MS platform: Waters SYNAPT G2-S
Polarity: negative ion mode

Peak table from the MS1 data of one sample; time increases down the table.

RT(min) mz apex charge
2.04 429.101 2.2e3 -
2.04 365.048 2.0e3 -
2.04 565.114 1.9e3 -
2.04 199.060 1.9e3 -
2.04 431.152 1.5e3 -
2.04 387.092 1.5e3 -
2.04 437.107 1.4e3 -
2.04 291.017 1.2e3 -
2.04 217.107 1.2e3 -
2.04 443.117 1.1e3 -
2.04 213.076 1.1e3 -
2.04 195.030 1.0e3 -
2.04 387.129 9.6e2 -
2.12 188.986 8.8e5 -
2.12 109.029 1.1e5 -
2.12 361.149 4.8e4 1
2.12 303.017 4.5e4 -
2.12 181.050 3.2e4 -
2.12 305.033 1.7e4 -
2.12 157.050 1.1e4 -
2.12 330.028 1.0e4 -
2.12 415.159 9.5e3 -
2.12 291.054 8.1e3 -
2.12 224.056 6.4e3 -
2.12 128.035 6.2e3 -
2.12 285.145 5.9e3 -
2.12 417.175 5.3e3 -
2.12 258.043 5.1e3 -
2.12 162.022 4.9e3 -
2.12 447.057 3.1e3 -
2.12 337.055 3.0e3 -
2.12 379.159 3.0e3 -
2.12 353.087 2.8e3 -
2.12 191.056 2.6e3 -
2.12 209.044 2.6e3 -
2.12 137.060 2.1e3 -
2.12 292.085 2.1e3 -
2.12 180.066 1.9e3 -
2.12 355.065 1.2e3 -
2.18 261.007 3.1e4 1
2.18 230.012 2.4e4 -
2.18 275.022 1.5e4 -
2.18 175.025 1.2e4 1
2.18 317.033 1.2e4 -
2.18 304.085 1.0e4 -
2.18 211.061 1.0e4 -
2.18 277.002 8.0e3 -
2.18 199.097 7.6e3 -
2.18 201.113 6.1e3 -
2.18 160.040 4.9e3 -
2.18 282.988 4.5e3 -
2.18 163.040 3.7e3 -
2.18 401.144 2.6e3 -
2.18 385.111 2.6e3 -
2.18 303.143 2.3e3 -
2.18 445.206 2.2e3 -
2.18 399.092 2.1e3 -
2.18 381.081 2.0e3 -
2.18 149.060 1.9e3 -
2.18 239.056 1.4e3 -
2.18 333.118 1.4e3 -
2.18 134.037 1.1e3 -
2.18 411.091 1.0e3 -
2.26 369.081 5.7e4 1
2.26 258.991 1.4e4 1
2.26 369.027 1.3e4 -
2.26 151.040 1.2e4 -
2.26 359.134 9.7e3 1
2.26 391.064 8.8e3 -
2.26 113.024 8.7e3 -
2.26 179.034 4.5e3 -
2.26 260.022 3.9e3 -
2.26 272.023 3.8e3 -
2.26 259.118 3.7e3 -
2.26 220.061 2.6e3 -
2.26 289.001 2.5e3 -
2.26 419.190 1.9e3 -
2.26 257.102 1.2e3 -
2.26 203.092 1.1e3 -
2.32 203.002 3.5e5 -
2.32 245.012 6.9e4 -
2.32 218.996 5.9e4 -
2.32 371.097 3.8e4 1
2.32 403.195 2.2e4 1
2.32 123.045 2.0e4 -
2.32 383.097 1.7e4 -
2.32 377.144 1.6e4 -
2.32 393.079 9.2e3 -
2.32 270.991 8.2e3 -
2.32 399.127 5.9e3 1
2.32 327.071 5.6e3 -
2.32 139.040 5.4e3 -
2.32 161.024 4.0e3 -
2.32 191.035 3.7e3 -
2.32 135.045 3.5e3 -
2.32 222.078 3.0e3 -
2.32 443.191 2.1e3 -
2.32 297.004 1.7e3 -
2.32 320.115 1.4e3 -
2.32 315.017 1.3e3 -
2.40 263.104 1.8e6 -
2.40 212.002 1.4e6 -
2.40 178.051 1.2e6 1
2.40 145.062 4.7e5 -
2.40 134.061 2.5e5 -
2.40 289.038 4.0e4 -
2.40 399.165 2.3e4 -
2.40 250.072 1.7e4 -
2.40 273.007 9.9e3 -
2.40 128.035 8.6e3 -
2.40 383.044 6.6e3 -
2.40 360.071 5.1e3 -
2.40 206.082 4.1e3 -
2.40 322.094 3.5e3 -
2.40 165.055 3.4e3 -
2.40 355.102 1.9e3 -
2.40 306.100 1.5e3 -
2.46 287.023 2.8e5 -
2.46 241.119 2.4e5 -
2.46 207.066 1.5e4 -
2.46 401.180 9.2e3 1
2.46 357.118 7.2e3 1
2.46 246.039 6.6e3 -
2.46 373.112 5.0e3 -
2.46 246.991 3.8e3 -
2.46 395.094 2.9e3 1
2.46 335.134 2.7e3 -
2.46 167.035 1.8e3 -
2.46 361.113 1.1e3 -
2.52 230.013 2.2e5 -
2.52 367.103 4.0e4 1
2.52 242.013 3.2e4 -
2.52 150.056 2.3e4 -
2.52 261.043 1.5e4 -
2.52 107.050 1.1e4 -
2.52 371.134 1.1e4 -
2.52 415.033 6.0e3 1
2.52 195.066 5.6e3 -
2.52 331.048 4.5e3 -
2.52 191.057 2.8e3 -
2.52 197.082 1.8e3 -
2.52 175.039 1.6e3 -
2.52 425.106 1.2e3 -
2.52 328.050 1.1e3 -
2.52 419.154 1.1e3 -
2.60 271.027 4.0e4 -
2.60 259.028 3.1e4 -
2.60 194.046 2.3e4 1
2.60 257.012 1.3e4 -
2.60 177.056 4.3e3 -
2.60 389.085 3.5e3 -
2.60 435.090 2.9e3 -
2.60 191.071 2.1e3 -
2.66 201.113 3.5e4 -
2.66 343.139 7.8e3 -
2.66 455.153 6.7e3 -
2.66 130.088 5.8e3 -
2.66 193.035 4.9e3 -
2.66 301.039 3.5e3 -
2.66 215.093 3.4e3 -
2.66 341.124 3.3e3 -
2.66 229.017 2.0e3 -
2.66 237.075 2.0e3 -
2.66 225.113 1.4e3 -
2.74 345.155 2.2e5 -
2.74 203.002 2.1e5 -
2.74 350.087 3.6e4 -
2.74 123.045 2.3e4 -
2.74 413.141 1.9e4 -
2.74 245.048 1.1e4 -
2.74 418.073 8.3e3 -
2.74 347.161 5.7e3 -
2.74 469.133 5.5e3 -
2.74 372.069 3.6e3 -
2.74 239.091 3.3e3 -
2.74 403.160 3.2e3 -
2.74 349.150 2.5e3 -
2.74 183.066 1.3e3 -
2.74 205.050 1.2e3 -
2.80 372.111 5.1e4 1
2.80 264.087 1.0e4 -
2.80 329.033 3.3e3 -
2.80 243.123 2.9e3 -
2.80 495.183 1.4e3 1
2.80 265.106 1.3e3 -
2.80 467.153 1.2e3 -
2.80 419.134 1.2e3 -
2.80 225.076 1.2e3 -
2.88 187.007 4.5e6 1
2.88 107.050 3.0e5 -
2.88 427.195 2.2e4 1
2.88 192.066 5.2e3 -
2.88 173.081 1.3e3 -
2.94 273.006 3.0e4 1
2.94 495.220 2.6e4 -
2.94 193.050 7.8e3 -
2.99 217.017 4.8e3 -
2.99 195.065 4.3e3 -
2.99 254.994 2.1e3 -
2.99 465.195 1.1e3 -
